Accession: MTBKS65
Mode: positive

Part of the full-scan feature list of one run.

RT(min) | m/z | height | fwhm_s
13.70 | 540.604 | 6.7e3 | 10
13.70 | 235.173 | 3.2e3 | 20
13.73 | 811.904 | 1.2e4 | 27
13.76 | 308.269 | 1.2e4 | 24
13.76 | 195.087 | 1.2e4 | 8
13.76 | 117.590 | 4.6e3 | 13
13.79 | 223.456 | 9.2e3 | 77
13.79 | 198.185 | 8.8e3 | 21
13.79 | 559.362 | 5.5e3 | 30
13.88 | 249.206 | 1.7e4 | 15
13.88 | 1119.647 | 1.1e4 | 49
13.88 | 224.185 | 1.1e4 | 44
13.88 | 294.263 | 1.0e4 | 38
13.88 | 551.833 | 5.0e3 | 20
13.91 | 188.020 | 6.3e3 | 24
13.94 | 268.061 | 1.1e4 | 24
13.94 | 812.417 | 1.0e4 | 73
13.94 | 811.876 | 5.1e3 | 20
13.98 | 195.087 | 1.1e4 | 18
13.98 | 143.118 | 1.1e4 | 17
13.98 | 380.037 | 9.4e3 | 47
13.98 | 540.927 | 6.6e3 | 25
13.98 | 609.238 | 5.3e3 | 15
13.98 | 611.261 | 4.8e3 | 28
14.01 | 381.035 | 1.7e4 | 13
14.04 | 117.590 | 6.2e3 | 28
14.09 | 1495.859 | 1.1e4 | 33
14.09 | 540.938 | 5.2e3 | 17
14.09 | 189.019 | 4.7e3 | 26
14.09 | 540.593 | 4.7e3 | 22
14.13 | 551.351 | 2.2e4 | 69
14.13 | 382.029 | 1.6e4 | 40
14.13 | 539.625 | 1.1e4 | 17
14.13 | 294.264 | 9.4e3 | 13
14.13 | 269.810 | 8.9e3 | 31
14.13 | 811.439 | 7.3e3 | 13
14.16 | 198.185 | 9.1e3 | 22
14.16 | 379.029 | 7.6e3 | 59
14.19 | 249.206 | 1.5e4 | 19
14.19 | 274.006 | 1.2e4 | 27
14.22 | 381.035 | 1.6e4 | 11
14.22 | 195.087 | 1.4e4 | 24
14.22 | 224.011 | 1.0e4 | 24
14.26 | 1121.729 | 9.0e3 | 46
14.31 | 811.901 | 1.1e4 | 13
14.31 | 117.590 | 7.0e3 | 25
14.31 | 267.236 | 5.6e3 | 15
14.34 | 249.206 | 1.3e4 | 13
14.34 | 377.047 | 6.8e3 | 33
14.37 | 117.589 | 6.3e3 | 62
14.40 | 195.088 | 1.4e4 | 19
14.40 | 391.284 | 1.1e4 | 51
14.40 | 269.814 | 1.1e4 | 29
14.40 | 309.997 | 8.1e3 | 23
14.44 | 381.035 | 1.6e4 | 12
14.44 | 337.160 | 1.1e4 | 9
14.44 | 405.209 | 6.8e3 | 18
14.44 | 810.453 | 5.9e3 | 20
14.44 | 611.262 | 5.3e3 | 20
14.50 | 235.183 | 2.2e4 | 9
14.50 | 294.254 | 7.3e3 | 17
14.55 | 811.918 | 2.6e4 | 167
14.55 | 818.913 | 1.4e4 | 21
14.58 | 224.185 | 1.4e4 | 46
14.62 | 189.017 | 1.0e4 | 76
14.62 | 540.593 | 7.4e3 | 23
14.65 | 249.206 | 1.7e4 | 25
14.65 | 308.000 | 9.1e3 | 15
14.70 | 811.400 | 2.3e4 | 23
14.70 | 223.455 | 1.0e4 | 36
14.70 | 223.452 | 8.1e3 | 16
14.70 | 304.645 | 6.9e3 | 69
14.73 | 726.359 | 2.3e4 | 8
14.73 | 188.019 | 1.4e4 | 41
14.73 | 405.196 | 1.1e4 | 37
14.73 | 189.018 | 9.6e3 | 57
14.73 | 1139.653 | 9.6e3 | 14
14.73 | 610.295 | 9.3e3 | 46
14.73 | 166.083 | 4.4e3 | 16
14.76 | 294.264 | 1.4e4 | 54
14.76 | 308.131 | 1.3e4 | 7
14.76 | 143.118 | 8.4e3 | 16
14.76 | 469.339 | 6.6e3 | 52
14.76 | 610.305 | 6.4e3 | 67
14.82 | 304.634 | 1.2e4 | 32
14.82 | 198.185 | 1.0e4 | 15
14.82 | 810.953 | 5.9e3 | 20
14.88 | 482.074 | 2.4e4 | 9
14.88 | 499.116 | 1.9e4 | 11
14.88 | 482.084 | 1.9e4 | 11
14.88 | 268.061 | 7.8e3 | 15
15.03 | 381.035 | 1.8e4 | 13
15.03 | 609.234 | 6.7e3 | 56
15.03 | 304.646 | 6.5e3 | 27
15.06 | 117.591 | 5.1e3 | 18
15.10 | 195.087 | 1.3e4 | 12
15.15 | 324.207 | 1.2e4 | 139
15.15 | 359.747 | 1.0e4 | 14
15.18 | 405.208 | 6.8e3 | 39
15.21 | 811.901 | 8.8e3 | 21
15.24 | 610.273 | 1.8e4 | 71
15.24 | 304.634 | 1.4e4 | 59
15.24 | 188.020 | 1.3e4 | 18
15.24 | 469.347 | 7.5e3 | 16
15.24 | 380.041 | 7.5e3 | 50
15.27 | 354.070 | 1.9e4 | 7
15.27 | 354.075 | 1.9e4 | 10
15.27 | 249.206 | 1.5e4 | 14
15.27 | 199.029 | 9.1e3 | 32
15.30 | 188.019 | 1.3e4 | 68
15.30 | 382.029 | 1.2e4 | 18
15.30 | 1148.757 | 8.8e3 | 14
15.30 | 308.000 | 8.7e3 | 27
15.30 | 117.590 | 6.7e3 | 19
15.33 | 195.087 | 1.5e4 | 34
15.37 | 381.027 | 6.0e3 | 14
15.41 | 224.012 | 1.0e4 | 32
15.44 | 503.186 | 2.3e4 | 8
15.44 | 381.035 | 2.2e4 | 31
15.44 | 249.206 | 1.4e4 | 13
15.44 | 195.086 | 1.1e4 | 25
15.47 | 224.185 | 1.7e4 | 10
15.47 | 143.118 | 1.1e4 | 25
15.47 | 1125.683 | 9.3e3 | 14
15.47 | 811.439 | 6.3e3 | 33
15.47 | 117.590 | 6.1e3 | 13
15.50 | 382.029 | 1.7e4 | 11
15.50 | 1102.623 | 1.1e4 | 29
15.50 | 269.814 | 8.6e3 | 13
15.54 | 540.591 | 5.7e3 | 18
15.62 | 612.288 | 7.9e3 | 23
15.62 | 1118.764 | 5.9e3 | 11
15.65 | 117.590 | 6.6e3 | 34
15.68 | 610.273 | 1.7e4 | 65
15.68 | 559.363 | 9.2e3 | 52
15.68 | 172.133 | 7.7e3 | 20
15.72 | 382.029 | 1.5e4 | 9
15.72 | 811.902 | 1.0e4 | 25
15.72 | 405.459 | 6.9e3 | 47
15.72 | 188.021 | 6.2e3 | 43
15.72 | 142.097 | 6.1e3 | 33
15.75 | 304.646 | 5.6e3 | 33
15.80 | 381.035 | 1.9e4 | 25
15.80 | 143.118 | 1.2e4 | 35
15.80 | 380.036 | 9.8e3 | 52
15.80 | 610.305 | 6.9e3 | 92
15.83 | 198.185 | 1.0e4 | 25
15.86 | 1121.729 | 1.1e4 | 47
15.86 | 611.263 | 6.1e3 | 79
15.89 | 359.748 | 1.0e4 | 14
15.89 | 308.269 | 7.5e3 | 71
15.89 | 1148.757 | 6.7e3 | 10
15.89 | 626.279 | 5.4e3 | 10
15.93 | 559.340 | 4.6e3 | 16
15.96 | 249.206 | 1.5e4 | 32
15.96 | 195.087 | 1.1e4 | 18
15.99 | 811.878 | 8.9e3 | 56
16.04 | 811.902 | 9.2e3 | 52
16.07 | 382.029 | 1.7e4 | 21
16.10 | 188.016 | 1.4e4 | 93
16.10 | 469.339 | 8.6e3 | 65
16.10 | 379.043 | 6.6e3 | 42
16.14 | 1147.755 | 2.2e4 | 97
16.14 | 380.022 | 1.6e4 | 251
16.14 | 269.815 | 9.9e3 | 16
16.14 | 1104.703 | 7.0e3 | 10
16.17 | 381.035 | 2.1e4 | 16
16.17 | 188.017 | 1.3e4 | 41
16.17 | 188.020 | 1.1e4 | 10
16.17 | 294.263 | 1.0e4 | 38
16.17 | 612.289 | 7.8e3 | 31
16.17 | 609.234 | 6.6e3 | 67
16.23 | 470.356 | 2.4e4 | 135
16.23 | 224.011 | 1.1e4 | 52
16.28 | 540.929 | 7.3e3 | 13
16.31 | 224.185 | 1.4e4 | 47
16.31 | 143.118 | 9.5e3 | 19
16.31 | 818.867 | 4.4e3 | 16
16.35 | 249.206 | 1.4e4 | 29
16.35 | 199.029 | 9.6e3 | 31
16.38 | 1495.836 | 1.5e4 | 87
16.38 | 1148.757 | 7.8e3 | 21
16.41 | 308.269 | 9.0e3 | 47
16.41 | 1118.764 | 7.3e3 | 68
16.44 | 381.035 | 2.3e4 | 9
16.44 | 380.038 | 9.9e3 | 23
16.44 | 811.440 | 6.2e3 | 11
16.47 | 625.275 | 1.3e4 | 123
16.47 | 198.185 | 8.9e3 | 31
16.47 | 405.208 | 7.8e3 | 74
16.52 | 541.281 | 1.5e4 | 141
16.52 | 143.118 | 1.1e4 | 21
16.52 | 223.452 | 1.1e4 | 20
16.56 | 309.997 | 1.0e4 | 45
16.56 | 117.590 | 7.5e3 | 70
16.56 | 540.593 | 5.7e3 | 29
16.59 | 236.177 | 4.5e3 | 21
16.62 | 551.852 | 1.6e4 | 53
16.62 | 189.017 | 9.1e3 | 50
16.62 | 267.236 | 6.9e3 | 25
